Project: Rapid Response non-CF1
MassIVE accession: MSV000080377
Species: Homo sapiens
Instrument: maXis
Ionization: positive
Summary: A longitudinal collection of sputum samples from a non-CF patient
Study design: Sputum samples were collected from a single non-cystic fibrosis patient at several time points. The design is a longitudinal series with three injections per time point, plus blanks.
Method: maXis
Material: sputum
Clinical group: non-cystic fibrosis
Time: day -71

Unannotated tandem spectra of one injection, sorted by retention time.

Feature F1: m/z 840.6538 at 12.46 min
'101.0669': 150
'132.9872': 161
'146.9817': 168
'235.0930': 163
'236.1178': 146
'244.1420': 168
'251.0956': 154
'279.0871': 990
'297.0963': 999
'336.1477': 258
'409.2227': 205
'649.4546': 203
'761.6031': 313
'774.5233': 243

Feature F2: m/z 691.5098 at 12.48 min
'87.0450': 72
'117.0903': 57
'134.0873': 58
'220.0788': 58
'226.9494': 76
'305.1927': 71
'466.2501': 57
'577.3667': 201
'578.3771': 66
'579.3856': 212
'580.4001': 79
'689.4966': 747
'689.5751': 94
'691.5117': 999

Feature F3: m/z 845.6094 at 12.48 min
'210.1087': 97
'235.0992': 160
'279.0863': 169
'280.0967': 172
'297.0933': 206
'298.0977': 112
'299.0997': 105
'428.2318': 96
'739.5798': 96
'751.4282': 92
'784.5796': 93
'842.6476': 272
'843.6264': 169
'845.6101': 999

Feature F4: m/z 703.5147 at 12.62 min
'117.0885': 79
'152.0743': 91
'166.1019': 80
'176.1623': 89
'184.0743': 646
'314.2084': 80
'436.4957': 85
'560.4901': 113
'591.3907': 124
'592.3990': 98
'639.2123': 79
'645.3787': 103
'700.5499': 85
'703.5117': 999

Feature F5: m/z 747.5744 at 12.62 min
'99.1121': 149
'135.1163': 156
'157.1188': 147
'171.1223': 149
'173.9921': 149
'176.0698': 142
'179.1349': 156
'184.0718': 536
'186.0800': 142
'228.2159': 149
'241.0781': 214
'385.2783': 311
'745.5655': 278
'747.5758': 999

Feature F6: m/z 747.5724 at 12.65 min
'81.0662': 132
'87.8780': 107
'117.1012': 121
'132.0808': 114
'184.0719': 290
'223.0647': 119
'289.2280': 107
'385.2634': 117
'560.5009': 119
'606.5656': 172
'635.4450': 112
'744.5529': 142
'745.5573': 187
'747.5774': 999

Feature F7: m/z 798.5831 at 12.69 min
'195.0021': 397
'216.9214': 90
'280.0853': 91
'293.1035': 186
'348.1461': 139
'370.9792': 92
'461.2625': 128
'560.5054': 107
'605.5534': 109
'606.5539': 115
'674.2969': 97
'794.6078': 105
'796.5115': 107
'798.5823': 999

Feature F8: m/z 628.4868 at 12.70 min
'148.0245': 181
'159.0203': 188
'200.9499': 175
'216.9296': 178
'241.0671': 172
'245.2175': 207
'252.8812': 169
'266.2869': 191
'384.3139': 213
'397.0042': 181
'525.2788': 197
'560.5020': 999
'560.6145': 220
'561.4963': 331

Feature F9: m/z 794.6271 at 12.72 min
'181.0491': 216
'184.0730': 200
'258.1496': 323
'302.1389': 276
'304.1500': 222
'348.1451': 999
'349.1478': 214
'404.2108': 311
'405.2112': 236
'422.2176': 250
'605.5468': 276
'790.5573': 518
'791.5648': 430
'792.5912': 290

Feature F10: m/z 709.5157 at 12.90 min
'125.0690': 179
'157.1011': 165
'495.2612': 613
'496.2655': 197
'551.3296': 999
'552.3322': 538
'553.3470': 219
'607.3902': 774
'608.3945': 498
'609.4013': 187
'663.4575': 651
'664.4564': 478
'705.5134': 211
'706.5305': 316

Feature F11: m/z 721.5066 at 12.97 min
'184.0727': 98
'495.2692': 70
'551.3231': 246
'552.3318': 109
'607.3901': 174
'608.3877': 89
'663.4490': 126
'664.4495': 70
'685.4374': 999
'686.4391': 48

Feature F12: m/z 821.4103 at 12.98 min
'59.9911': 123
'118.0927': 139
'156.1159': 145
'156.1358': 169
'157.0985': 134
'158.1274': 180
'160.0825': 161
'162.1013': 130
'198.9682': 137
'292.2241': 128
'685.4288': 999
'686.4393': 464
'756.5413': 160
'819.4915': 198

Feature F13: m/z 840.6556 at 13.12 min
'87.0414': 155
'175.0957': 135
'251.0896': 128
'279.0878': 503
'297.0977': 999
'298.0956': 204
'315.1105': 126
'317.9752': 128
'409.2217': 279
'427.2267': 166
'600.5182': 120
'723.6172': 137
'773.5438': 120
'783.5716': 144
